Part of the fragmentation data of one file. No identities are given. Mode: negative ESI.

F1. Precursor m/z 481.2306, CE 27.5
59.0127:0.46
71.0128:0.31
72.9920:0.18
89.0236:0.19
91.0028:0.30
201.1134:0.54
209.1184:1.00
227.1291:0.19
253.0935:0.30
318.0293:0.18

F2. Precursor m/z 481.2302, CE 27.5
59.0126:1.00
71.0127:0.44
72.9920:0.29
85.0284:0.24
89.0233:0.34
91.0026:0.48
101.0236:0.29
113.0236:0.21
165.0917:0.30
209.1183:0.36

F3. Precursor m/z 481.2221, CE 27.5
78.9579:0.60
96.9687:0.07
152.9953:1.00
171.0060:0.05
481.2218:0.26

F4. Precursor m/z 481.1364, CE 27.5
123.0080:0.76
124.0161:0.32
138.0316:0.26
139.0395:0.24
182.0220:0.15
183.0296:0.15
197.0453:0.23
327.0730:0.12
341.0885:0.36
481.1382:1.00

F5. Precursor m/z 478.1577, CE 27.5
61.9872:1.00
418.1701:0.05

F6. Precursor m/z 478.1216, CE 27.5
61.9872:1.00
125.0237:0.69
125.0600:0.10
151.0032:0.10
253.0721:0.60
301.0359:0.14
302.0396:0.29
315.0151:0.09
332.0180:0.09
415.1256:0.18

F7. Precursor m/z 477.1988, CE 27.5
59.0127:1.00
71.0127:0.16
85.0286:0.10
101.0235:0.12
161.0450:0.08
166.0630:0.26
181.0866:0.42
343.1404:0.80
344.1455:0.08
417.1770:0.14

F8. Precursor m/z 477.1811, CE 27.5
59.0127:0.05
71.0127:0.03
96.9592:0.65
109.0287:0.04
138.9701:0.08
198.9917:0.04
241.0028:0.04
299.0204:0.03
314.0442:0.03
477.1808:1.00

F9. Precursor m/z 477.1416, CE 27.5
117.0338:0.28
139.0031:0.09
145.0290:1.00
154.0266:0.08
163.0395:0.08
175.0033:0.08
190.0269:0.22
205.0506:0.25
307.0831:0.16
477.1433:0.58

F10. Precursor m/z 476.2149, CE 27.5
61.9872:1.00

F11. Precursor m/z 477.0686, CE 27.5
61.9872:0.29
107.0129:0.08
125.0238:0.23
151.0032:0.30
178.9984:0.15
253.0723:0.19
287.0207:0.09
301.0361:1.00
302.0395:0.09
477.0627:0.18

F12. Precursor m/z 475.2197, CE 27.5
59.0127:1.00
71.0128:0.38
73.0284:0.23
89.0234:0.35
101.0236:0.52
103.0392:0.27
119.0343:0.25
163.0609:0.88
167.1074:0.50
247.0828:0.34

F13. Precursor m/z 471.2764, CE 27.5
124.0159:0.40
125.0242:0.09
139.0395:0.83
140.0428:0.04
152.0106:0.04
179.0345:0.04
287.2390:0.06
331.2289:0.13
471.2762:1.00

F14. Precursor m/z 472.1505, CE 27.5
61.9872:0.13
68.0243:0.37
126.9949:1.00

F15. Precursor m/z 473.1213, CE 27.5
96.9595:0.13
118.0292:0.21
146.0243:1.00
147.0272:0.05

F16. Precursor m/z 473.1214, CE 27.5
96.9591:0.05
118.0290:0.25
134.0241:0.15
146.0242:1.00
147.0278:0.06
162.0193:0.31

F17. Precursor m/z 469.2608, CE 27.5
124.0159:0.46
125.0241:0.08
139.0395:0.91
285.2231:0.07
329.2129:0.13
469.2604:1.00

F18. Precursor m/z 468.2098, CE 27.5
59.0127:0.07
61.9872:1.00

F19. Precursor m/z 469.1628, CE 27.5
220.0768:1.00
221.0802:0.10
247.0880:0.38
248.0914:0.04

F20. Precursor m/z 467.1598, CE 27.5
79.9563:0.17
96.9592:0.74
109.0287:0.22
139.0396:0.13
166.0505:0.21
177.0190:0.21
189.0192:0.53
217.0143:0.62
357.0625:0.53
467.1602:1.00

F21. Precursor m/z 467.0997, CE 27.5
109.0287:0.30
125.0237:0.17
139.0395:0.13
177.0190:0.33
189.0191:0.81
217.0143:1.00
231.0300:0.13
357.0623:0.93
358.0659:0.11
467.0995:0.68

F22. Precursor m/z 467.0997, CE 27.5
109.0287:0.26
125.0237:0.20
139.0395:0.10
167.0346:0.11
177.0190:0.46
189.0191:0.39
217.0143:0.52
357.0624:1.00
358.0656:0.11
467.0995:0.39

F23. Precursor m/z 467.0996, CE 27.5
109.0287:0.31
125.0237:0.15
139.0395:0.12
177.0191:0.31
189.0191:0.84
216.0067:0.09
217.0143:1.00
231.0300:0.14
357.0625:0.95
467.0992:0.85

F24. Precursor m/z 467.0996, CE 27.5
109.0287:0.28
125.0237:0.20
167.0345:0.13
171.1024:0.15
177.0190:0.53
189.0191:0.57
217.0143:0.63
299.0569:0.16
357.0624:1.00
467.0993:0.59

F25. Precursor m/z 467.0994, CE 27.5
79.9563:0.23
96.9592:1.00
109.0287:0.30
125.0237:0.18
139.0395:0.18
177.0190:0.30
189.0191:0.74
217.0144:0.94
357.0626:0.93
467.1024:0.59

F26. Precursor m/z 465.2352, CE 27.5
59.0127:0.32
71.0127:0.10
75.0077:1.00
89.0234:0.08
101.0235:0.06
113.0235:0.05
125.0238:0.04
161.0451:0.05
333.0624:0.10
405.2139:0.14

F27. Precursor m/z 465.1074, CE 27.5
59.0127:0.69
71.0127:0.25
89.0234:0.18
101.0235:0.18
125.0237:1.00
152.0111:0.16
285.0413:0.27
405.2140:0.69
437.1101:0.18
465.1050:0.99

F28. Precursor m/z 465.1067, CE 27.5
59.0127:0.52
71.0127:0.18
89.0234:0.14
101.0236:0.14
125.0237:1.00
152.0110:0.16
285.0411:0.27
405.2139:0.40
437.1096:0.16
465.1056:0.99

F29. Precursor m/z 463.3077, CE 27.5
59.0127:0.02
133.0288:0.12
134.0370:0.05
135.0447:0.05
137.0238:0.03
139.0396:0.01
161.0240:0.29
179.0350:0.02
309.2089:0.02
463.3078:1.00

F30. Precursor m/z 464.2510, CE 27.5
61.9872:1.00
78.9580:0.17
152.9954:0.25

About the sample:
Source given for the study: Macadamia ternifolia
Acquired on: Q Exactive
Dataset: Reference metabolome of Macadamia ternifolia, several tissues, redundant spectra removed
